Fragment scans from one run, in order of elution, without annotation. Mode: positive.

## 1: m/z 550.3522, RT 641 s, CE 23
"Product m/z","I"
"131.891","90"
"178.994","85"
"251.740","92"
"251.756","100"
"443.671","92"
"542.596","91"

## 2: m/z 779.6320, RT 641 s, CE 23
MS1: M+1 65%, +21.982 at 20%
"Product m/z","I"
"94.992","4"
"139.868","4"
"184.073","100"
"344.040","4"
"658.443","5"
"704.759","4"
"779.630","23"

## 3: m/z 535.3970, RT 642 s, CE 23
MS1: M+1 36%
"Product m/z","I"
"63.076","2"
"81.107","2"
"155.905","2"
"167.055","2"
"281.052","2"
"299.062","4"
"493.262","2"
"503.109","3"
"535.397","100"

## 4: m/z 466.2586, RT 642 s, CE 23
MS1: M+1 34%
"Product m/z","I"
"273.740","91"
"286.690","95"
"320.731","100"

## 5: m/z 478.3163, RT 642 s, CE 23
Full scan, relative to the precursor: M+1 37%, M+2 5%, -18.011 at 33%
"Product m/z","I"
"54.920","83"
"146.925","100"
"404.720","94"
"406.746","86"

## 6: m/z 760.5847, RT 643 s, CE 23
"Product m/z","I"
"184.073","100"
"281.052","11"
"299.062","35"
"300.062","15"
"301.059","17"
"357.069","10"
"359.030","10"
"361.026","10"
"417.036","12"
"430.091","12"
"431.086","16"
"503.108","8"
"505.106","19"
"760.582","14"

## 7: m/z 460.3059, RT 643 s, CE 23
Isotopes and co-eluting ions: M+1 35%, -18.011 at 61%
"Product m/z","I"
"64.212","82"
"68.024","89"
"82.389","89"
"98.979","88"
"189.552","100"
"226.545","94"

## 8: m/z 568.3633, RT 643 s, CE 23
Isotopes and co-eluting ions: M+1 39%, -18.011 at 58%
"Product m/z","I"
"188.042","91"
"389.790","91"
"394.182","100"
"470.753","99"
"483.273","98"
"491.338","92"

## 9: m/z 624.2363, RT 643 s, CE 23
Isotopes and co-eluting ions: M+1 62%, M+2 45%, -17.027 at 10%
"Product m/z","I"
"81.154","99"
"221.457","96"
"239.593","91"
"288.800","96"
"348.208","100"

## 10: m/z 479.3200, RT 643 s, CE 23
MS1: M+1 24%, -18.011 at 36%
"Product m/z","I"
"68.061","89"
"156.123","85"
"226.763","85"
"304.977","92"
"313.881","82"
"353.380","100"

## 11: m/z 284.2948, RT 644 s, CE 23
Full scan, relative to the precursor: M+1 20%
"Product m/z","I"
"284.295","100"

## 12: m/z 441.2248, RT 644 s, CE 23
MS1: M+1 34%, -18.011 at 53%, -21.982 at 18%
"Product m/z","I"
"59.913","1"
"73.976","1"
"106.996","1"
"163.926","1"
"273.165","1"
"421.329","1"
"441.224","100"

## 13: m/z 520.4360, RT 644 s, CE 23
"Product m/z","I"
"67.023","100"
"114.010","86"
"224.991","94"
"249.735","89"

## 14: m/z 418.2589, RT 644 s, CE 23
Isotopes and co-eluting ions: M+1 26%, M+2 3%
"Product m/z","I"
"61.907","96"
"75.911","96"
"78.090","89"
"101.062","91"
"197.067","92"
"197.107","100"

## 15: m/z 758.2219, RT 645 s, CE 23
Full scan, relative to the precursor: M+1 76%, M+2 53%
"Product m/z","I"
"149.045","16"
"184.073","35"
"221.084","18"
"225.043","9"
"239.095","22"
"281.051","44"
"295.104","9"
"299.062","100"
"341.019","11"
"355.070","45"
"359.028","36"
"415.036","42"
"429.089","65"
"503.107","67"

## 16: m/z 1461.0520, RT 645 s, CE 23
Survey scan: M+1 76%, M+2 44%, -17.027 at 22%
"Product m/z","I"
"164.016","17"
"245.230","17"
"575.498","19"
"589.519","100"
"590.523","56"
"603.535","80"
"604.538","56"
"887.480","21"
"1159.505","19"

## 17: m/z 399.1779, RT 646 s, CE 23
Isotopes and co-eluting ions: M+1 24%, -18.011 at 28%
"Product m/z","I"
"116.107","1"
"134.117","3"
"380.353","1"
"381.356","1"
"399.178","100"

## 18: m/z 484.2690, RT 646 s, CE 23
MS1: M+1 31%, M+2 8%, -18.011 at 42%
"Product m/z","I"
"52.939","7"
"52.960","9"
"89.060","9"
"107.967","10"
"133.086","18"
"199.769","8"
"399.178","13"
"467.357","28"
"484.274","100"

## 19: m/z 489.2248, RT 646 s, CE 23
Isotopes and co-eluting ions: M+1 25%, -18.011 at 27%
"Product m/z","I"
"53.922","1"
"57.021","2"
"77.954","2"
"117.997","1"
"201.912","1"
"260.317","2"
"265.726","2"
"377.189","2"
"418.996","1"
"433.250","4"
"481.082","1"
"489.225","100"

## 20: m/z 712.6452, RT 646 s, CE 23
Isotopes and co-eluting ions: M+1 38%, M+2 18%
"Product m/z","I"
"87.889","83"
"90.944","73"
"90.971","94"
"101.033","92"
"240.927","100"
"247.225","71"
"300.253","75"
"578.937","76"

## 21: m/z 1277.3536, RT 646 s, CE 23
"Product m/z","I"
"149.045","19"
"221.084","56"
"225.043","23"
"239.095","41"
"281.052","18"
"295.104","21"
"296.104","17"
"299.062","73"
"355.070","100"
"356.071","70"
"359.030","35"
"415.039","24"
"429.090","54"
"431.088","27"

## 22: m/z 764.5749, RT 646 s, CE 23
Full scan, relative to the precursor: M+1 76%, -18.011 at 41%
"Product m/z","I"
"102.128","20"
"146.853","2"
"166.160","2"
"184.073","100"
"261.748","2"
"546.610","2"
"580.536","3"
"664.458","7"

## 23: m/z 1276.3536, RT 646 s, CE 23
"Product m/z","I"
"149.045","12"
"221.085","38"
"225.043","18"
"239.095","30"
"281.051","29"
"295.103","16"
"299.062","46"
"341.018","9"
"355.070","100"
"359.029","21"
"369.122","8"
"415.037","17"
"429.089","38"
"503.108","17"

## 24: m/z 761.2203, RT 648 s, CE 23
"Product m/z","I"
"184.073","100"
"185.077","5"
"214.918","3"
"299.062","6"
"300.063","5"
"301.060","6"
"354.889","3"
"356.070","5"
"407.698","3"
"416.038","5"
"429.091","4"
"430.091","4"
"505.103","3"
"506.106","5"

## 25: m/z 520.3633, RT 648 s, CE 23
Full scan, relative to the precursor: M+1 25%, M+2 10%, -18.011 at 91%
"Product m/z","I"
"56.493","92"
"61.242","84"
"93.030","88"
"113.420","81"
"113.659","95"
"180.389","79"
"218.529","100"
"276.378","94"
"468.706","94"

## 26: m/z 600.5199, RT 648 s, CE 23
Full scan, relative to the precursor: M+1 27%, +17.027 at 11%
"Product m/z","I"
"137.008","89"
"140.888","88"
"269.781","85"
"418.489","90"
"449.535","82"
"511.566","93"
"554.278","100"

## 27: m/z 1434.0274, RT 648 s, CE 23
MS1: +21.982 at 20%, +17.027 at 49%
"Product m/z","I"
"210.934","29"
"246.262","31"
"424.492","29"
"589.518","100"
"1170.748","30"

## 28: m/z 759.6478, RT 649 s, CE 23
"Product m/z","I"
"184.073","13"
"281.052","4"
"299.062","19"
"300.062","7"
"355.070","9"
"356.071","4"
"359.028","6"
"360.029","5"
"416.036","5"
"429.090","7"
"430.088","7"
"504.108","6"
"505.105","5"
"759.648","100"

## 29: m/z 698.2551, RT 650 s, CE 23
"Product m/z","I"
"102.128","93"
"159.911","32"
"182.225","33"
"208.038","29"
"221.085","37"
"239.095","55"
"255.205","31"
"291.859","30"
"295.104","100"
"369.121","53"
"397.330","46"
"494.930","30"
"509.458","81"
"537.489","57"

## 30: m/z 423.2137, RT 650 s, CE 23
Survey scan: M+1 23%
"Product m/z","I"
"89.060","3"
"98.001","2"
"128.069","2"
"133.086","3"
"192.076","2"
"192.817","2"
"327.216","2"
"423.214","100"

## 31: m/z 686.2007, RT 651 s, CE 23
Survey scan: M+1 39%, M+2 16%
"Product m/z","I"
"221.084","16"
"239.095","15"
"299.062","10"
"341.017","8"
"355.070","34"
"356.071","17"
"357.068","31"
"359.028","26"
"360.029","18"
"361.026","21"
"429.089","50"
"430.090","37"
"431.086","100"
"686.201","12"

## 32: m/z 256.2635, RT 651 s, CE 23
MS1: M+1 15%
"Product m/z","I"
"256.263","100"

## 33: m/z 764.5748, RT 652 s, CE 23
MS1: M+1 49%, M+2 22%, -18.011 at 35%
"Product m/z","I"
"102.128","100"
"184.073","48"
"187.909","6"
"223.769","7"
"260.835","6"
"290.313","6"
"324.006","6"
"502.456","7"
"607.391","15"
"663.454","23"

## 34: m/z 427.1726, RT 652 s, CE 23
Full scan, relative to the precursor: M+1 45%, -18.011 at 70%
"Product m/z","I"
"96.925","3"
"157.159","3"
"165.983","3"
"244.228","3"
"344.175","3"
"427.172","100"

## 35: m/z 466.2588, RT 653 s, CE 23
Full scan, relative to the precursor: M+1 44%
"Product m/z","I"
"134.984","85"
"179.086","86"
"282.129","83"
"307.292","100"

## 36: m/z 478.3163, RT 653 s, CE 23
"Product m/z","I"
"51.058","90"
"53.956","88"
"87.985","92"
"120.863","84"
"130.034","93"
"445.131","100"

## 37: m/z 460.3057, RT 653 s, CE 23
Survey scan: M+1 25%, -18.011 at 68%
"Product m/z","I"
"112.113","75"
"134.890","100"
"195.925","79"
"355.989","90"

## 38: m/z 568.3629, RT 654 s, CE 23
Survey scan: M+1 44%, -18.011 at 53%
"Product m/z","I"
"63.040","76"
"86.060","100"
"229.993","76"
"276.143","77"

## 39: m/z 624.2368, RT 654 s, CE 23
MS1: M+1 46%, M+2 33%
"Product m/z","I"
"182.214","66"
"202.066","84"
"232.951","61"
"239.095","63"
"295.103","100"
"427.969","53"
"470.509","57"

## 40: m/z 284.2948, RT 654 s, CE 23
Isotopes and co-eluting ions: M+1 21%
"Product m/z","I"
"284.294","100"

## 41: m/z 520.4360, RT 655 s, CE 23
"Product m/z","I"
"122.845","87"
"219.052","94"
"221.743","83"
"224.163","82"
"257.895","100"
"261.321","90"
"266.916","88"
"298.858","89"
"469.303","100"

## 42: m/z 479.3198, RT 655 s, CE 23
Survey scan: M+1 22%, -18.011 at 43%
"Product m/z","I"
"63.972","77"
"88.981","91"
"126.998","83"
"199.828","77"
"214.138","100"
"255.832","81"
"276.906","89"

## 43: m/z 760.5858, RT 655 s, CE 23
"Product m/z","I"
"184.073","100"
"281.052","12"
"299.062","31"
"300.062","14"
"301.060","16"
"357.070","11"
"359.028","10"
"361.026","11"
"415.037","11"
"417.035","13"
"429.089","14"
"430.090","12"
"431.087","21"
"505.106","16"

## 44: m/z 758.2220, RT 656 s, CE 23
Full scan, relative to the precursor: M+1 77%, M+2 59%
"Product m/z","I"
"149.045","10"
"184.073","34"
"221.085","13"
"225.044","8"
"239.095","13"
"281.051","37"
"299.062","100"
"341.019","13"
"355.070","45"
"359.028","32"
"415.036","40"
"429.089","52"
"503.107","55"
"758.224","7"

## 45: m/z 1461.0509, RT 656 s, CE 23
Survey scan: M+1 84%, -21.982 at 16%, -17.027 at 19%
"Product m/z","I"
"234.864","38"
"588.091","43"
"589.518","91"
"590.525","70"
"603.533","100"
"604.538","63"
"756.553","43"
"871.458","50"
"1017.301","47"
"1246.978","50"
"1424.340","51"

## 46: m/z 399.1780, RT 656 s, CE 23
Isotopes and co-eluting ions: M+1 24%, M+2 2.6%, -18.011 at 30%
"Product m/z","I"
"81.070","1"
"116.107","1"
"134.118","2"
"380.353","1"
"381.355","1"
"399.178","100"

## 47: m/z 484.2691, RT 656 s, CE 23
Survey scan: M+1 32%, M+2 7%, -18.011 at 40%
"Product m/z","I"
"75.053","7"
"76.071","8"
"89.060","11"
"107.967","9"
"133.086","13"
"368.731","7"
"399.178","19"
"467.358","12"
"484.275","100"

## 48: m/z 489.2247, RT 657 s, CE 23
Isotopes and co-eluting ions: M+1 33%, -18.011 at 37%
"Product m/z","I"
"104.029","1"
"166.163","1"
"337.826","2"
"377.188","3"
"400.985","2"
"433.250","5"
"489.225","100"

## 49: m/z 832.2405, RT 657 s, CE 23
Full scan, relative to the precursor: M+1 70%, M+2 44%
"Product m/z","I"
"117.021","6"
"184.074","18"
"221.085","27"
"227.051","6"
"239.095","11"
"281.052","15"
"299.062","29"
"337.046","7"
"355.070","100"
"359.029","9"
"415.037","15"
"429.090","26"
"486.729","7"

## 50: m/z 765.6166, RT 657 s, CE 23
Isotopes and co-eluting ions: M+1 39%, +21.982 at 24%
"Product m/z","I"
"88.043","3"
"102.128","23"
"184.073","100"
"231.935","2"
"432.184","3"
"434.665","3"
"467.408","3"
"664.454","7"
"765.625","36"

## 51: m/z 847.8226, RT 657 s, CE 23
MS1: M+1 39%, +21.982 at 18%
"Product m/z","I"
"172.082","1"
"282.279","12"
"310.311","5"
"563.550","49"
"564.551","2"
"581.564","6"
"591.582","100"
"592.588","2"
"609.593","14"
"626.119","1"
"706.941","2"
"713.645","1"

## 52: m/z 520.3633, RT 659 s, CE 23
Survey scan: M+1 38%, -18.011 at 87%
"Product m/z","I"
"59.980","42"
"68.888","44"
"91.089","41"
"95.015","35"
"122.041","37"
"167.797","39"
"242.743","34"
"264.269","100"
"274.712","33"
"295.028","34"
"298.867","36"
"371.089","42"
"491.261","40"

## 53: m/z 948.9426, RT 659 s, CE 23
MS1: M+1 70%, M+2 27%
"Product m/z","I"
"100.033","5"
"102.128","14"
"215.153","5"
"243.295","5"
"282.281","9"
"563.549","47"
"591.582","100"
"591.641","6"
"602.113","5"
"609.592","15"
"685.007","5"
"743.543","5"

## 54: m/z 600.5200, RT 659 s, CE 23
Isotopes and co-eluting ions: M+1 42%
"Product m/z","I"
"129.085","92"
"149.147","74"
"289.819","100"
"296.108","81"
"566.643","92"

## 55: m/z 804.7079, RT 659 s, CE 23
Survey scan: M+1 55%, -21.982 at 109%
"Product m/z","I"
"102.128","17"
"184.074","31"
"224.196","16"
"325.274","21"
"385.101","16"
"519.441","100"
"521.457","17"
"533.456","91"
"535.472","25"
"547.473","60"
"559.474","27"
"561.487","45"
"575.502","32"
"587.504","16"

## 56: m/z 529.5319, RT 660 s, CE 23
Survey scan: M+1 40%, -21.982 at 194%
"Product m/z","I"
"61.003","14"
"127.108","15"
"192.986","18"
"201.142","13"
"248.238","12"
"256.284","14"
"306.184","14"
"429.361","15"
"464.105","15"
"512.748","13"
"519.074","14"
"529.533","100"

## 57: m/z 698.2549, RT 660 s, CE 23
"Product m/z","I"
"102.128","100"
"116.000","21"
"199.855","20"
"202.089","41"
"221.085","32"
"239.095","61"
"295.103","43"
"332.386","20"
"369.123","24"
"376.380","20"
"481.425","22"
"509.456","61"
"537.490","55"

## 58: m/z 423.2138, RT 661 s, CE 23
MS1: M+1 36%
"Product m/z","I"
"76.972","2"
"89.060","3"
"197.076","2"
"210.842","2"
"423.214","100"

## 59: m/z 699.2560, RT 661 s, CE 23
"Product m/z","I"
"81.049","16"
"102.128","100"
"199.801","16"
"239.095","24"
"397.332","31"
"398.335","18"
"436.893","16"
"509.458","39"
"537.485","34"
"538.492","21"
"579.534","19"
"601.517","34"
"643.589","28"
"682.226","18"

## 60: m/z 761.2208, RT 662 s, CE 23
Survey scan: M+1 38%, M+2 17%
"Product m/z","I"
"184.073","100"
"233.906","5"
"299.063","10"
"300.062","7"
"301.062","4"
"323.102","4"
"417.035","5"
"418.036","5"
"431.088","4"
"432.086","5"
"504.109","6"
"505.105","7"
"506.107","8"
"576.502","5"

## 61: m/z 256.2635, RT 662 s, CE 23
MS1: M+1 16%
"Product m/z","I"
"256.263","100"

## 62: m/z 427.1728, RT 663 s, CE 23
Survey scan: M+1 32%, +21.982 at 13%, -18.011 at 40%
"Product m/z","I"
"57.070","3"
"120.076","3"
"122.152","3"
"209.116","4"
"288.822","4"
"427.173","100"

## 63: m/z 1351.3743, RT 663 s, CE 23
"Product m/z","I"
"149.045","20"
"221.084","48"
"225.043","37"
"239.095","36"
"281.051","22"
"295.104","24"
"299.062","55"
"300.063","17"
"355.070","100"
"356.071","37"
"357.069","31"
"359.028","30"
"429.089","49"
"430.091","18"

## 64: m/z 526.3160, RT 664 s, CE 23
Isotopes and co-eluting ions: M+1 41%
"Product m/z","I"
"61.054","50"
"131.953","53"
"133.085","54"
"179.851","46"
"327.202","100"
"420.332","59"
"433.268","54"

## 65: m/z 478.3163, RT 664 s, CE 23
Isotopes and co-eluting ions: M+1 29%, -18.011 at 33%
"Product m/z","I"
"64.978","100"
"65.907","91"
"88.976","83"
"117.029","84"

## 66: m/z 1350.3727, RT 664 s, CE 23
"Product m/z","I"
"149.045","16"
"191.079","13"
"221.085","29"
"239.096","35"
"281.051","18"
"288.989","12"
"299.062","38"
"341.018","17"
"355.070","100"
"359.029","31"
"369.122","13"
"429.089","62"
"989.406","13"
"1286.736","13"

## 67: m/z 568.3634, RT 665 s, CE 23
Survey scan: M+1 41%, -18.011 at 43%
"Product m/z","I"
"86.925","89"
"261.768","84"
"262.164","95"
"263.149","100"
"285.221","83"
"309.714","86"
"392.831","91"

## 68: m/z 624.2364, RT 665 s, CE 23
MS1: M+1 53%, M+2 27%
"Product m/z","I"
"97.132","80"
"130.945","76"
"163.851","77"
"185.240","87"
"203.975","90"
"259.836","87"
"295.104","100"
"409.806","81"
"539.716","96"
"568.078","84"

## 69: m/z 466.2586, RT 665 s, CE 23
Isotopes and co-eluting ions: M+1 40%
"Product m/z","I"
"103.939","83"
"113.968","82"
"169.957","83"
"256.301","100"
"458.283","74"

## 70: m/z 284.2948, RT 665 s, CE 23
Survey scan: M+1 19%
"Product m/z","I"
"284.295","100"

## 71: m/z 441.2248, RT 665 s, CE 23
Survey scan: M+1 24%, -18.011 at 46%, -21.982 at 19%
"Product m/z","I"
"60.907","1"
"133.085","1"
"215.117","1"
"248.040","1"
"441.224","100"

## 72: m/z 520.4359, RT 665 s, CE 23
"Product m/z","I"
"102.128","100"
"181.156","97"
"304.993","94"
"325.009","91"
"396.839","93"
"406.882","93"
"423.011","97"
"503.887","92"

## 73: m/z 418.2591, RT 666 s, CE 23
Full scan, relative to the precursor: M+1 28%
"Product m/z","I"
"57.081","100"
"62.933","86"
"100.061","74"
"179.081","75"
"211.237","81"
"371.727","83"

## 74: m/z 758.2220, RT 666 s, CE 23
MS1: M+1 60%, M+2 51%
"Product m/z","I"
"149.045","10"
"184.073","32"
"221.085","10"
"225.043","9"
"239.095","18"
"281.051","31"
"299.062","100"
"341.018","9"
"355.070","39"
"359.029","33"
"415.037","40"
"429.089","59"
"503.108","51"
"758.225","7"

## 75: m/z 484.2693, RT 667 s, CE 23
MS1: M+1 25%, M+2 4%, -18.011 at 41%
"Product m/z","I"
"58.893","8"
"59.980","8"
"85.101","8"
"89.060","15"
"133.086","17"
"235.133","8"
"245.828","7"
"280.809","8"
"298.014","7"
"372.150","8"
"399.178","14"
"467.359","15"
"475.984","8"
"484.274","100"

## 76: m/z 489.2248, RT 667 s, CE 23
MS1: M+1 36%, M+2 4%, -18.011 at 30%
"Product m/z","I"
"117.148","1"
"236.022","2"
"268.266","1"
"271.977","1"
"377.187","2"
"400.983","2"
"433.251","3"
"489.225","100"

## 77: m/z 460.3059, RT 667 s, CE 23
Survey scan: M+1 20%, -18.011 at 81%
"Product m/z","I"
"52.960","77"
"56.061","76"
"63.937","78"
"121.047","85"
"124.091","90"
"200.810","73"
"287.279","100"

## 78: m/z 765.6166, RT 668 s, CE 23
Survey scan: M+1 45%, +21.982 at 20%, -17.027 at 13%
"Product m/z","I"
"102.128","25"
"103.131","4"
"184.073","100"
"319.048","3"
"326.025","3"
"501.492","3"
"608.396","4"
"664.459","8"
"697.060","3"
"765.625","29"

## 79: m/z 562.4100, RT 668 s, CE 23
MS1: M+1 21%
"Product m/z","I"
"81.062","76"
"144.156","92"
"178.954","100"
"211.131","97"
"311.936","98"

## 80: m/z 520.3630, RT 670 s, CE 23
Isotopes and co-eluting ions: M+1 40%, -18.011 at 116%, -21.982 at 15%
"Product m/z","I"
"60.017","85"
"205.056","92"
"205.147","100"
"384.921","97"

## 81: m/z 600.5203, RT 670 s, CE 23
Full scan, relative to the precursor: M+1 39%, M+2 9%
"Product m/z","I"
"70.105","76"
"78.902","94"
"81.085","93"
"176.171","96"
"459.045","88"
"476.389","90"
"535.866","100"

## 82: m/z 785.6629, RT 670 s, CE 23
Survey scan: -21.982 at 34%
"Product m/z","I"
"104.141","2"
"165.153","2"
"171.790","2"
"177.025","2"
"184.074","4"
"190.919","2"
"498.455","6"
"500.471","7"
"512.472","4"
"514.488","3"
"540.501","4"
"568.531","3"
"582.555","2"
"785.662","100"

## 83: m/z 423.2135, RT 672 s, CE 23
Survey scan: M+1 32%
"Product m/z","I"
"89.060","3"
"133.086","2"
"270.907","2"
"277.889","2"
"423.214","100"

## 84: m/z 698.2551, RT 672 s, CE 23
"Product m/z","I"
"102.128","100"
"239.094","32"
"275.717","20"
"295.102","29"
"369.122","42"
"397.332","20"
"453.392","20"
"458.850","24"
"466.918","20"
"481.423","26"
"500.696","22"
"509.457","60"
"537.485","31"
"648.600","23"

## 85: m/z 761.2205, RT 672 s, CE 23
"Product m/z","I"
"167.057","4"
"184.073","100"
"185.076","5"
"225.044","6"
"281.052","5"
"299.063","11"
"300.062","5"
"301.059","6"
"417.035","4"
"418.034","5"
"430.090","5"
"431.087","5"
"432.087","5"
"505.104","4"

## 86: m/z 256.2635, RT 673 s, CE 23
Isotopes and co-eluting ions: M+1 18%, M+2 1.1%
"Product m/z","I"
"256.186","1"
"256.263","100"

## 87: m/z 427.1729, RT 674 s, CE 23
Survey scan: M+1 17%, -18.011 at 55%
"Product m/z","I"
"53.978","3"
"95.907","3"
"130.961","3"
"200.103","3"
"275.761","3"
"306.809","3"
"427.172","100"

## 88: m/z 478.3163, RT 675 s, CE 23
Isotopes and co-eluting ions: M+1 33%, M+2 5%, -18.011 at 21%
"Product m/z","I"
"83.376","85"
"96.593","90"
"109.252","98"
"113.219","100"
"134.175","83"
"141.741","87"
"216.522","94"

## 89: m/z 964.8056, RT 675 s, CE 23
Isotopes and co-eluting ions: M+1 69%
"Product m/z","I"
"102.128","100"
"200.063","1"
"571.215","1"
"813.635","1"

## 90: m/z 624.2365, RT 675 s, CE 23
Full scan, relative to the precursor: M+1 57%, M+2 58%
"Product m/z","I"
"197.833","68"
"200.843","72"
"269.150","76"
"295.104","100"
"309.148","77"
"348.728","69"

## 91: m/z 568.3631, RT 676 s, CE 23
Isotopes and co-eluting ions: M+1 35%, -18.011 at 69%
"Product m/z","I"
"64.005","94"
"64.007","88"
"129.109","100"
"212.968","90"
"323.927","93"
"379.928","93"

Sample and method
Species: Homo sapiens
Mass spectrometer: Thermo Orbitrap Exploris 240
Study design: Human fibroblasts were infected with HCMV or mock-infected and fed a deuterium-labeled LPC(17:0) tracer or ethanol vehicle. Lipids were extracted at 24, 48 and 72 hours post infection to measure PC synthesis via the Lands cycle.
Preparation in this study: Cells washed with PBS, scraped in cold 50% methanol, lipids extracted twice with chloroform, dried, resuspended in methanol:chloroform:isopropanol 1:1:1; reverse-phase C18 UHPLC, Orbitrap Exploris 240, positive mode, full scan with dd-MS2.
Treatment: HCMV infection (TB40/E-GFP)
Time: 72 hours post infection
Material: cultured fibroblast cells
Strain: HFF-hTERT fibroblasts
Data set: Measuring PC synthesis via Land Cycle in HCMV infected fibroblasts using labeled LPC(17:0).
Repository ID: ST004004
